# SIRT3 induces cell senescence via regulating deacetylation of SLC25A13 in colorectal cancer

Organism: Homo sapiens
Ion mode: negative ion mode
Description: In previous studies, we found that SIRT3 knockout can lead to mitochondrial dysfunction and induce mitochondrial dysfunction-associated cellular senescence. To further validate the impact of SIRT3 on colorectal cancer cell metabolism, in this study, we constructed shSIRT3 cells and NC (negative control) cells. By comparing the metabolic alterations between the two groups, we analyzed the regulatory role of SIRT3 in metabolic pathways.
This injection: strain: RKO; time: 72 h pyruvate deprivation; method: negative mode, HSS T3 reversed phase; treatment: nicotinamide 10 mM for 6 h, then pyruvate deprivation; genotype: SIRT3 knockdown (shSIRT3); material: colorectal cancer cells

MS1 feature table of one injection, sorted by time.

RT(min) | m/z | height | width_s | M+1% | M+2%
0.87 | 178.005 | 1.7e6 | 5 | - | -
0.87 | 520.601 | 1.7e6 | 3 | - | -
0.87 | 462.643 | 1.6e6 | 3 | - | -
0.87 | 224.818 | 1.6e6 | 5 | - | -
0.87 | 516.608 | 1.6e6 | 3 | - | -
0.87 | 397.728 | 1.6e6 | 4 | - | -
0.87 | 189.987 | 1.5e6 | 7 | - | -
0.87 | 274.791 | 1.5e6 | 5 | - | -
0.87 | 398.727 | 1.5e6 | 4 | - | -
0.87 | 406.729 | 1.4e6 | 6 | - | -
0.87 | 340.735 | 1.4e6 | 5 | - | -
0.87 | 255.928 | 1.4e6 | 8 | - | -
0.87 | 448.666 | 1.3e6 | 4 | - | -
0.87 | 580.557 | 1.3e6 | 4 | - | -
0.87 | 402.735 | 1.3e6 | 7 | - | -
0.87 | 346.726 | 1.2e6 | 4 | - | -
0.87 | 233.967 | 1.1e6 | 4 | - | -
0.87 | 404.684 | 1.1e6 | 3 | - | -
0.87 | 644.571 | 1.1e6 | 4 | - | -
0.87 | 332.750 | 1.1e6 | 3 | - | -
0.87 | 444.720 | 9.3e5 | 3 | - | -
0.87 | 602.585 | 9.2e5 | 4 | - | -
0.87 | 156.876 | 8.1e5 | 8 | - | -
0.87 | 588.656 | 7.5e5 | 5 | - | -
0.87 | 257.925 | 7.4e5 | 7 | - | -
0.87 | 313.886 | 7.3e5 | 7 | - | -
0.87 | 428.710 | 5.9e5 | 6 | - | -
0.88 | 305.063 | 1.5e6 | 4 | - | -
0.88 | 448.714 | 1.5e6 | 3 | - | -
0.88 | 206.065 | 1.5e6 | 3 | - | -
0.88 | 242.050 | 1.2e6 | 3 | - | -
0.88 | 348.771 | 1.1e6 | 8 | - | -
0.88 | 470.742 | 8.7e5 | 6 | - | -
0.88 | 462.690 | 7.1e5 | 3 | - | -
0.88 | 183.961 | 6.9e5 | 6 | - | -
0.88 | 211.969 | 6.9e5 | 6 | - | -
0.89 | 448.761 | 1.9e6 | 7 | - | -
0.89 | 181.964 | 1.9e6 | 8 | - | -
0.89 | 259.969 | 1.7e6 | 8 | - | -
0.89 | 405.899 | 1.7e6 | 3 | - | -
0.89 | 236.076 | 1.6e6 | 3 | - | -
0.89 | 263.959 | 1.5e6 | 3 | - | -
0.89 | 236.045 | 1.5e6 | 2 | - | -
0.89 | 381.920 | 1.5e6 | 3 | - | -
0.89 | 272.053 | 1.5e6 | 4 | - | -
0.89 | 323.962 | 1.4e6 | 3 | - | -
0.89 | 347.941 | 1.3e6 | 3 | - | -
0.89 | 317.928 | 1.3e6 | 6 | - | -
0.89 | 272.006 | 1.3e6 | 6 | - | -
0.89 | 354.071 | 1.3e6 | 3 | - | -
0.89 | 277.050 | 1.3e6 | 3 | - | -
0.89 | 294.068 | 1.1e6 | 4 | - | -
0.89 | 313.043 | 1.1e6 | 6 | - | -
0.89 | 219.977 | 1.0e6 | 3 | - | -
0.89 | 303.000 | 9.6e5 | 4 | - | -
0.89 | 510.713 | 8.2e5 | 7 | - | -
0.89 | 220.031 | 8.0e5 | 6 | - | -
0.89 | 375.886 | 7.1e5 | 3 | - | -
0.89 | 506.719 | 6.8e5 | 5 | - | -
0.89 | 395.951 | 4.4e5 | 4 | - | -
0.91 | 216.879 | 2.1e6 | 7 | - | -
0.91 | 310.863 | 1.9e6 | 5 | - | -
0.91 | 288.815 | 1.7e6 | 10 | - | -
0.91 | 286.818 | 1.7e6 | 13 | - | -
0.91 | 407.944 | 1.6e6 | 3 | - | -
0.91 | 394.796 | 1.6e6 | 8 | - | -
0.91 | 344.777 | 1.4e6 | 9 | - | -
0.91 | 465.902 | 1.4e6 | 3 | - | -
0.91 | 243.965 | 1.3e6 | 4 | - | -
0.91 | 452.755 | 1.3e6 | 7 | - | -
0.91 | 353.088 | 1.2e6 | 3 | - | -
0.91 | 199.966 | 1.2e6 | 10 | - | -
0.91 | 277.032 | 1.2e6 | 4 | - | -
0.91 | 210.953 | 1.1e6 | 3 | - | -
0.91 | 508.716 | 1.1e6 | 7 | - | -
0.91 | 172.898 | 1.1e6 | 6 | - | -
0.91 | 228.859 | 1.1e6 | 6 | - | -
0.91 | 138.913 | 1.1e6 | 11 | - | -
0.91 | 303.047 | 1.0e6 | 2 | - | -
0.91 | 237.987 | 9.9e5 | 7 | - | -
0.91 | 280.034 | 9.7e5 | 6 | - | -
0.91 | 230.856 | 9.7e5 | 4 | - | -
0.91 | 251.988 | 9.6e5 | 4 | - | -
0.91 | 241.959 | 9.4e5 | 4 | - | -
0.91 | 231.930 | 9.4e5 | 4 | - | -
0.91 | 383.917 | 9.2e5 | 3 | - | -
0.91 | 532.743 | 8.2e5 | 4 | - | -
0.91 | 210.027 | 7.9e5 | 4 | - | -
0.91 | 344.928 | 7.8e5 | 5 | - | -
0.91 | 166.831 | 7.3e5 | 8 | - | -
0.91 | 356.823 | 7.0e5 | 5 | - | -
0.91 | 216.026 | 6.9e5 | 3 | - | -
0.91 | 290.812 | 6.4e5 | 9 | - | -
0.91 | 238.008 | 5.5e5 | 4 | - | -
0.92 | 316.980 | 1.9e6 | 6 | - | -
0.92 | 247.056 | 1.8e6 | 3 | - | -
0.92 | 286.969 | 1.8e6 | 8 | - | -
0.92 | 290.860 | 1.6e6 | 5 | - | -
0.92 | 348.818 | 1.6e6 | 8 | - | -
0.92 | 342.873 | 1.5e6 | 8 | - | -
0.92 | 346.089 | 1.5e6 | 5 | - | -
0.92 | 312.860 | 1.4e6 | 4 | - | -
0.92 | 363.980 | 1.4e6 | 3 | - | -
0.92 | 252.856 | 1.2e6 | 8 | - | -
0.92 | 408.774 | 1.2e6 | 5 | - | -
0.92 | 576.802 | 1.2e6 | 3 | - | -
0.92 | 406.777 | 1.1e6 | 5 | - | -
0.92 | 126.903 | 1.1e6 | 5 | - | -
0.92 | 358.006 | 1.0e6 | 8 | - | -
0.92 | 474.784 | 9.4e5 | 5 | - | -
0.92 | 231.026 | 8.5e5 | 7 | - | -
0.92 | 193.034 | 7.9e5 | 5 | - | -
0.92 | 348.922 | 7.8e5 | 4 | - | -
0.92 | 278.857 | 7.6e5 | 5 | - | -
0.92 | 570.716 | 7.1e5 | 5 | - | -
0.92 | 80.961 | 6.7e5 | 8 | - | -
0.92 | 344.870 | 5.9e5 | 4 | - | -
0.92 | 468.728 | 5.0e5 | 3 | - | -
0.92 | 346.924 | 4.4e5 | 4 | - | -
0.94 | 454.800 | 2.0e6 | 8 | - | -
0.94 | 110.983 | 1.9e6 | 8 | - | -
0.94 | 228.964 | 1.8e6 | 14 | - | -
0.94 | 257.810 | 1.8e6 | 5 | - | -
0.94 | 259.807 | 1.7e6 | 6 | - | -
0.94 | 256.875 | 1.5e6 | 8 | - | -
0.94 | 514.803 | 1.5e6 | 4 | - | -
0.94 | 290.964 | 1.5e6 | 6 | - | -
0.94 | 98.972 | 1.4e6 | 6 | - | -
0.94 | 292.922 | 1.3e6 | 4 | - | -
0.94 | 512.758 | 1.2e6 | 5 | - | -
0.94 | 378.980 | 1.2e6 | 7 | - | -
0.94 | 348.969 | 1.2e6 | 12 | - | -
0.94 | 350.815 | 1.1e6 | 5 | - | -
0.94 | 510.761 | 1.1e6 | 7 | - | -
0.94 | 352.019 | 1.0e6 | 16 | - | -
0.94 | 352.860 | 1.0e6 | 6 | - | -
0.94 | 416.826 | 1.0e6 | 4 | - | -
0.94 | 296.868 | 9.8e5 | 4 | - | -
0.94 | 318.875 | 8.9e5 | 6 | - | -
0.94 | 554.820 | 8.7e5 | 6 | - | -
0.94 | 468.776 | 8.4e5 | 4 | - | -
0.94 | 274.015 | 7.8e5 | 3 | - | -
0.94 | 261.804 | 7.6e5 | 3 | - | -
0.94 | 398.024 | 7.5e5 | 3 | - | -
0.94 | 572.761 | 7.2e5 | 3 | - | -
0.94 | 406.927 | 6.8e5 | 3 | - | -
0.94 | 472.818 | 6.3e5 | 3 | - | -
0.94 | 288.966 | 5.8e5 | 5 | - | -
0.94 | 230.961 | 5.4e5 | 11 | - | -
0.94 | 346.990 | 4.8e5 | 11 | - | -
0.95 | 296.014 | 2.1e6 | 3 | - | -
0.95 | 412.880 | 1.8e6 | 7 | - | -
0.95 | 304.043 | 1.7e6 | 6 | - | -
0.95 | 232.901 | 1.4e6 | 7 | - | -
0.95 | 220.081 | 1.3e6 | 5 | - | -
0.95 | 410.818 | 1.2e6 | 3 | - | -
0.95 | 308.914 | 1.2e6 | 3 | - | -
0.95 | 330.959 | 1.2e6 | 5 | - | -
0.95 | 268.982 | 1.2e6 | 10 | - | -
0.95 | 268.959 | 1.1e6 | 5 | - | -
0.95 | 254.901 | 1.0e6 | 6 | - | -
0.95 | 326.987 | 9.9e5 | 14 | - | -
0.95 | 388.917 | 6.2e5 | 3 | - | -
0.95 | 388.941 | 4.8e5 | 9 | - | -
0.95 | 266.922 | 3.9e5 | 5 | - | -
0.96 | 82.952 | 2.1e6 | 8 | - | -
0.96 | 234.014 | 1.9e6 | 4 | - | -
0.96 | 192.989 | 1.9e6 | 5 | - | -
0.96 | 377.084 | 1.7e6 | 6 | - | -
0.96 | 280.102 | 1.3e6 | 3 | - | -
0.96 | 308.977 | 9.9e5 | 8 | - | -
0.96 | 346.071 | 8.9e5 | 3 | - | -
0.98 | 253.049 | 2.1e6 | 6 | - | -
0.98 | 233.076 | 1.9e6 | 3 | - | -
0.98 | 160.060 | 1.9e6 | 3 | - | -
0.98 | 218.066 | 1.5e6 | 5 | - | -
0.98 | 266.087 | 1.5e6 | 3 | - | -
0.98 | 263.096 | 1.3e6 | 4 | - | -
0.98 | 217.081 | 1.2e6 | 3 | - | -
0.98 | 290.087 | 1.2e6 | 5 | - | -
0.98 | 229.046 | 9.3e5 | 5 | - | -
0.98 | 260.088 | 9.3e5 | 4 | - | -
0.98 | 760.259 | 8.3e5 | 6 | - | -
0.98 | 347.996 | 7.0e5 | 6 | - | -
0.98 | 243.026 | 6.7e5 | 10 | - | -
0.99 | 442.986 | 1.9e6 | 3 | - | -
0.99 | 347.038 | 1.7e6 | 3 | - | -
0.99 | 731.101 | 1.6e6 | 3 | - | -
0.99 | 518.084 | 1.4e6 | 3 | - | -
0.99 | 601.007 | 8.7e5 | 4 | - | -
0.99 | 335.049 | 8.5e5 | 5 | - | -
0.99 | 745.968 | 8.3e5 | 3 | - | -
0.99 | 119.033 | 5.9e5 | 8 | - | -
0.99 | 391.016 | 4.5e5 | 9 | - | -
0.99 | 279.038 | 2.7e5 | 7 | - | -
1.01 | 824.008 | 2.0e6 | 3 | - | -
1.01 | 743.970 | 1.3e6 | 3 | - | -
1.01 | 367.134 | 1.2e6 | 6 | - | -
1.01 | 845.988 | 1.2e6 | 3 | - | -
1.01 | 867.970 | 1.1e6 | 3 | - | -
